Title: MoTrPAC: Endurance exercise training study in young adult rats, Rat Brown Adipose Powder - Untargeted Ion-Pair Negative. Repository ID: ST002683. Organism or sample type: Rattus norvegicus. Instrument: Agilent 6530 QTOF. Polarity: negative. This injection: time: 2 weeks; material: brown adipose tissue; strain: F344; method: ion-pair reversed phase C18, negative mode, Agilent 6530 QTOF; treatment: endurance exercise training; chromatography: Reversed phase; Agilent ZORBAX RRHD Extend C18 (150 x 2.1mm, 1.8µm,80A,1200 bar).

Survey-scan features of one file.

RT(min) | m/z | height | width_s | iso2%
6.65 | 605.048 | 4.6e3 | 5 | -
6.65 | 761.088 | 4.4e3 | 6 | -
6.65 | 583.060 | 4.3e3 | 5 | -
6.65 | 783.071 | 4.0e3 | 5 | -
6.65 | 767.105 | 4.0e3 | 6 | -
6.65 | 881.032 | 3.5e3 | 5 | -
6.65 | 780.954 | 3.4e3 | 8 | -
6.65 | 599.031 | 3.4e3 | 4 | -
6.65 | 498.939 | 3.1e3 | 12 | -
6.65 | 399.024 | 2.9e3 | 7 | -
6.65 | 287.081 | 2.9e3 | 4 | -
6.65 | 887.059 | 2.9e3 | 5 | -
6.65 | 1009.139 | 2.7e3 | 4 | -
6.65 | 789.084 | 2.6e3 | 4 | -
6.65 | 507.075 | 2.6e3 | 5 | -
6.65 | 191.020 | 2.5e3 | 16 | -
6.65 | 589.078 | 2.4e3 | 4 | -
6.65 | 454.969 | 2.2e3 | 5 | -
6.67 | 285.085 | 1.1e4 | 5 | -
6.67 | 249.055 | 7.4e3 | 6 | -
6.67 | 316.980 | 6.6e3 | 15 | -
6.67 | 130.945 | 6.4e3 | 14 | -
6.67 | 407.172 | 5.5e3 | 4 | -
6.67 | 379.043 | 4.6e3 | 6 | -
6.67 | 300.040 | 4.3e3 | 14 | -
6.67 | 323.040 | 4.2e3 | 4 | -
6.67 | 461.046 | 3.6e3 | 9 | -
6.67 | 315.096 | 3.6e3 | 5 | -
6.67 | 271.036 | 3.4e3 | 5 | -
6.67 | 520.997 | 3.4e3 | 10 | -
6.67 | 561.077 | 3.4e3 | 6 | -
6.67 | 367.087 | 3.2e3 | 5 | -
6.67 | 682.976 | 3.0e3 | 8 | -
6.67 | 363.065 | 2.8e3 | 7 | -
6.67 | 964.991 | 2.7e3 | 7 | -
6.67 | 909.044 | 2.5e3 | 6 | -
6.67 | 445.065 | 2.4e3 | 5 | -
6.67 | 225.064 | 2.3e3 | 4 | -
6.68 | 385.050 | 6.7e3 | 5 | -
6.68 | 423.025 | 5.2e3 | 7 | -
